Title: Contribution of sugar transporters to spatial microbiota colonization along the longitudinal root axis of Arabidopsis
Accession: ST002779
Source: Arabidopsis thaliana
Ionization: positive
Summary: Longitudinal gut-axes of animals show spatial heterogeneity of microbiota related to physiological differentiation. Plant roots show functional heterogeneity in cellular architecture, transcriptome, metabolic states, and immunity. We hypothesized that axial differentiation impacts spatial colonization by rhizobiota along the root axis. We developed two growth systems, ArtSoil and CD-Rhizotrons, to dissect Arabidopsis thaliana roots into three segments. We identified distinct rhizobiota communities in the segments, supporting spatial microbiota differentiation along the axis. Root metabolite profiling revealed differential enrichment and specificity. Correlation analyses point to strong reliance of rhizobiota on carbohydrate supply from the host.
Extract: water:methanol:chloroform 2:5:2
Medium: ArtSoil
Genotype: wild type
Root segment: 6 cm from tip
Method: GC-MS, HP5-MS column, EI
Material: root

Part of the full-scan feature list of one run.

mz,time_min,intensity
433.225,21.88,7.4e3
133.019,21.88,6.9e3
318.160,21.88,3.5e3
265.120,21.88,2.7e3
230.124,21.89,4.9e3
133.050,21.89,3.9e3
265.117,21.89,3.0e3
197.085,21.89,2.6e3
176.993,21.91,3.0e3
328.047,21.91,2.4e3
343.046,21.92,2.9e3
327.045,21.94,6.8e3
343.048,21.95,2.9e3
193.006,21.97,3.0e3
343.050,22.01,2.9e3
217.101,22.04,7.8e3
343.040,22.04,5.2e3
354.182,22.04,4.3e3
399.024,22.04,2.4e3
268.028,22.04,2.3e3
265.030,22.04,6.1e3
401.005,22.04,5.6e3
225.052,22.04,3.2e3
329.038,22.04,2.7e3
281.210,22.04,2.7e3
218.110,22.04,2.7e3
503.127,22.04,1.6e4
295.114,22.04,9.6e3
267.016,22.04,8.8e3
415.054,22.04,6.9e3
326.981,22.04,6.8e3
369.136,22.04,5.8e3
193.004,22.04,3.5e3
296.114,22.04,3.3e3
207.168,22.04,3.0e3
169.073,22.04,2.5e3
269.045,22.04,2.5e3
279.083,22.04,2.5e3
284.061,22.04,2.3e3
207.165,22.05,3.0e3
403.048,22.05,2.5e3
325.001,22.05,5.1e3
176.995,22.05,2.6e3
346.102,22.05,2.5e3
225.054,22.06,2.8e3
117.041,22.07,6.0e3
143.059,22.07,2.7e3
243.132,22.07,1.5e4
191.098,22.07,1.1e4
204.107,22.07,1.1e4
129.075,22.07,9.8e3
129.041,22.07,7.8e3
331.169,22.07,6.9e3
103.060,22.07,6.5e3
131.041,22.07,6.0e3
205.112,22.07,4.8e3
229.117,22.07,3.7e3
343.045,22.07,3.4e3
450.227,22.07,3.1e3
332.173,22.07,3.1e3
305.153,22.07,2.6e3
271.128,22.07,1.7e4
218.117,22.07,9.5e3
133.019,22.07,8.6e3
319.169,22.07,7.8e3
189.079,22.07,5.4e3
157.074,22.07,4.7e3
219.111,22.07,3.9e3
231.103,22.07,3.2e3
155.089,22.07,3.1e3
119.004,22.07,3.1e3
203.099,22.07,2.6e3
133.051,22.08,4.9e3
269.051,22.08,2.3e3
346.105,22.08,2.4e3
329.045,22.09,2.5e3
328.041,22.09,2.5e3
119.002,22.12,2.7e3
133.023,22.13,6.6e3
129.075,22.20,3.7e3
467.481,22.20,2.9e3
329.045,22.21,2.6e3
343.047,22.21,3.3e3
193.002,22.22,3.7e3
343.049,22.25,3.0e3
406.101,22.28,2.3e3
450.250,22.30,3.1e3
217.103,22.30,8.7e3
378.210,22.30,4.5e3
361.180,22.30,2.9e3
327.040,22.31,8.1e3
193.005,22.31,3.8e3
192.101,22.32,2.4e3
219.095,22.32,3.9e3
544.452,22.33,4.9e3
238.110,22.33,2.3e3
236.095,22.33,3.0e3
71.088,22.33,2.7e3
179.094,22.34,3.6e3
207.165,22.34,2.7e3
329.046,22.34,2.8e3
403.058,22.35,2.6e3
329.043,22.35,2.4e3
269.053,22.35,2.3e3
328.042,22.36,2.8e3
217.100,22.38,5.0e3
192.010,22.39,2.4e3
269.052,22.40,2.4e3
328.043,22.41,3.0e3
207.168,22.43,2.7e3
369.136,22.44,3.5e3
343.047,22.44,3.2e3
221.093,22.44,9.7e3
295.115,22.44,5.5e3
217.104,22.45,5.5e3
328.045,22.47,3.0e3
328.041,22.50,2.9e3
228.116,22.51,1.3e4
129.066,22.51,9.9e3
169.075,22.51,4.6e3
271.129,22.51,3.7e3
229.118,22.51,3.6e3
218.116,22.51,3.0e3
319.167,22.51,2.3e3
361.183,22.51,1.3e4
202.113,22.51,8.2e3
213.093,22.51,5.0e3
191.098,22.51,4.0e3
243.132,22.51,3.6e3
218.113,22.51,3.1e3
130.071,22.51,3.0e3
117.039,22.51,2.4e3
195.062,22.51,2.3e3
217.109,22.52,1.1e4
227.108,22.52,6.3e3
133.021,22.52,6.7e3
204.108,22.52,5.6e3
269.054,22.52,2.4e3
156.013,22.53,2.9e3
328.041,22.53,2.6e3
119.003,22.53,3.0e3
406.097,22.54,2.3e3
133.064,22.55,5.6e3
119.089,22.55,3.9e3
329.046,22.60,2.9e3
264.091,22.62,2.9e3
133.019,22.62,7.1e3
169.074,22.63,4.3e3
218.113,22.63,3.3e3
361.182,22.63,1.4e4
130.070,22.63,9.1e3
155.067,22.63,8.5e3
271.127,22.63,3.3e3
103.059,22.63,2.9e3
243.132,22.63,2.8e3
189.082,22.63,2.3e3
193.001,22.64,3.9e3
191.097,22.64,3.9e3
157.074,22.64,2.4e3
127.030,22.64,2.3e3
156.073,22.64,6.0e3
117.039,22.64,2.6e3
327.041,22.64,8.3e3
328.046,22.65,2.8e3
328.041,22.69,2.9e3
197.085,22.73,2.9e3
328.045,22.73,2.8e3
343.046,22.73,3.9e3
503.128,22.75,1.1e4
267.017,22.75,7.9e3
295.115,22.75,7.0e3
343.039,22.75,5.0e3
369.136,22.75,4.0e3
207.168,22.75,3.2e3
403.058,22.75,3.0e3
416.055,22.75,2.4e3
268.026,22.75,2.4e3
401.005,22.75,4.1e3
329.041,22.75,2.4e3
327.030,22.75,8.6e3
225.051,22.75,3.3e3
193.003,22.76,4.2e3
328.040,22.76,3.3e3
217.105,22.78,5.5e3
129.075,22.78,3.2e3
380.357,22.78,2.7e3
69.072,22.79,3.6e3
217.105,22.79,5.5e3
269.051,22.80,2.5e3
327.040,22.80,8.4e3
255.028,22.82,3.3e3
195.062,22.82,2.4e3
343.043,22.83,3.5e3
329.047,22.83,2.7e3
119.003,22.84,2.9e3
328.045,22.86,2.8e3
343.051,22.87,3.0e3
470.412,22.87,3.0e3
192.009,22.87,2.4e3
207.167,22.91,2.9e3
297.145,22.92,9.9e3
343.045,22.98,3.4e3
482.413,22.99,1.3e4
343.051,23.01,3.1e3
217.105,23.01,4.5e3
193.000,23.02,3.8e3
119.003,23.02,3.3e3
162.976,23.02,2.4e3
328.043,23.03,3.1e3
207.164,23.03,2.9e3
406.099,23.03,2.5e3
176.993,23.06,3.4e3
297.144,23.07,4.0e3
343.048,23.08,3.6e3
403.058,23.08,2.6e3
329.045,23.09,2.7e3
430.104,23.11,2.6e3
217.106,23.11,4.0e3
406.100,23.12,2.4e3
328.043,23.14,3.3e3
105.073,23.16,1.0e4
457.405,23.16,5.6e3
71.088,23.16,3.8e3
203.187,23.16,3.4e3
83.089,23.16,3.4e3
155.093,23.16,3.3e3
123.121,23.16,3.3e3
189.170,23.16,2.9e3
132.096,23.16,2.3e3
111.121,23.16,2.3e3
367.351,23.16,1.5e4
95.089,23.16,1.2e4
145.106,23.16,1.1e4
91.058,23.16,1.1e4
121.105,23.16,1.0e4
81.073,23.16,1.0e4
119.090,23.16,9.6e3
255.221,23.16,9.0e3
107.089,23.16,8.6e3
133.105,23.16,7.9e3
342.341,23.16,7.7e3
93.073,23.16,7.4e3
109.105,23.16,7.2e3
159.122,23.16,6.8e3
161.138,23.16,6.2e3
143.092,23.16,5.6e3
67.056,23.16,5.5e3
160.130,23.16,5.3e3
149.137,23.16,5.2e3
120.097,23.16,5.2e3
213.172,23.16,5.1e3
130.080,23.16,4.9e3
173.139,23.16,4.3e3
117.072,23.16,4.0e3
217.203,23.16,3.5e3
148.124,23.16,3.3e3
177.170,23.16,3.2e3
146.113,23.16,3.1e3
175.154,23.16,3.0e3
341.331,23.16,2.7e3
215.187,23.16,2.7e3
85.104,23.16,2.4e3
201.171,23.16,2.4e3
259.250,23.16,2.3e3
207.218,23.16,2.3e3
131.088,23.17,6.8e3
135.120,23.17,6.2e3
163.154,23.17,5.2e3
69.072,23.17,5.2e3
261.268,23.17,5.2e3
97.104,23.17,4.0e3
185.141,23.17,2.3e3
248.998,23.18,4.6e3
257.120,23.19,1.5e4
217.110,23.19,1.3e4
232.124,23.19,1.1e4
159.074,23.19,8.2e3
243.114,23.19,7.6e3
191.097,23.19,3.9e3
271.126,23.19,3.2e3
73.127,23.19,3.2e3
346.100,23.19,3.1e3
361.183,23.19,9.5e3
243.112,23.19,7.2e3
169.075,23.19,3.9e3
329.045,23.19,3.0e3
103.059,23.19,2.9e3
227.074,23.19,2.9e3
117.040,23.19,2.7e3
189.081,23.19,2.6e3
204.107,23.20,4.5e3
218.115,23.20,4.0e3
319.170,23.20,2.3e3
343.051,23.20,3.1e3
192.010,23.21,2.5e3
269.054,23.22,2.5e3
207.168,23.24,3.3e3
403.059,23.25,2.8e3
221.093,23.25,7.3e3
295.114,23.25,3.3e3
369.137,23.25,2.7e3
328.040,23.27,2.6e3
328.047,23.29,2.8e3
327.041,23.31,8.4e3
269.049,23.31,2.5e3
218.119,23.32,2.4e3
195.059,23.34,2.3e3
161.138,23.35,1.6e4
123.121,23.35,8.8e3
137.137,23.35,5.5e3
240.196,23.35,5.2e3
94.080,23.35,4.8e3
172.130,23.35,3.9e3
122.111,23.35,3.1e3
328.042,23.35,2.9e3
386.316,23.35,2.8e3
110.111,23.35,2.8e3
365.335,23.35,2.6e3
188.163,23.35,2.5e3
154.083,23.35,2.4e3
351.319,23.35,2.0e4
67.057,23.35,1.8e4
143.092,23.35,1.7e4
121.105,23.35,1.7e4
173.139,23.35,1.6e4
109.105,23.35,1.5e4
354.342,23.35,1.5e4
282.244,23.35,1.5e4
215.188,23.35,1.4e4
157.107,23.35,1.4e4
117.074,23.35,1.3e4
199.156,23.35,1.3e4
135.121,23.35,1.2e4
343.259,23.35,1.1e4
372.299,23.35,1.1e4
254.211,23.35,1.1e4
469.405,23.35,1.1e4
257.236,23.35,1.0e4
120.096,23.35,1.0e4
171.123,23.35,1.0e4
185.140,23.35,1.0e4
211.156,23.35,9.6e3
352.324,23.35,9.3e3
271.253,23.35,9.2e3
281.235,23.35,8.8e3
158.114,23.35,8.6e3
227.188,23.35,8.3e3
149.137,23.35,7.8e3
146.112,23.35,7.8e3
283.251,23.35,7.3e3
71.088,23.35,7.2e3
344.264,23.35,7.0e3
228.195,23.35,7.0e3
239.189,23.35,7.0e3
267.221,23.35,6.9e3
241.204,23.35,6.7e3
169.109,23.35,6.5e3
197.139,23.35,6.4e3
189.170,23.35,6.3e3
214.177,23.35,6.0e3
353.332,23.35,6.0e3
229.203,23.35,6.0e3
175.155,23.35,5.8e3
243.220,23.35,5.8e3
295.254,23.35,5.6e3
106.079,23.35,5.4e3
212.163,23.35,5.0e3
225.172,23.35,4.8e3
163.154,23.35,4.5e3
345.270,23.35,4.3e3
309.270,23.35,4.2e3
96.095,23.35,4.1e3
61.013,23.35,3.9e3
226.180,23.35,3.7e3
186.146,23.35,3.4e3
366.342,23.35,3.4e3
80.059,23.35,3.4e3
330.249,23.35,3.2e3
203.186,23.35,3.1e3
103.059,23.35,3.0e3
196.134,23.35,3.0e3
156.097,23.35,3.0e3
128.066,23.35,2.9e3
371.292,23.35,2.7e3
111.120,23.35,2.5e3
141.076,23.35,2.4e3
97.105,23.36,1.6e4
77.039,23.36,1.3e4
155.094,23.36,8.8e3
160.129,23.36,8.7e3
187.155,23.36,7.6e3
201.172,23.36,7.2e3
132.096,23.36,5.8e3
144.098,23.36,5.1e3
217.203,23.36,4.4e3
296.260,23.36,4.3e3
342.252,23.36,4.2e3
108.095,23.36,4.1e3
139.153,23.36,4.0e3
183.124,23.36,3.9e3
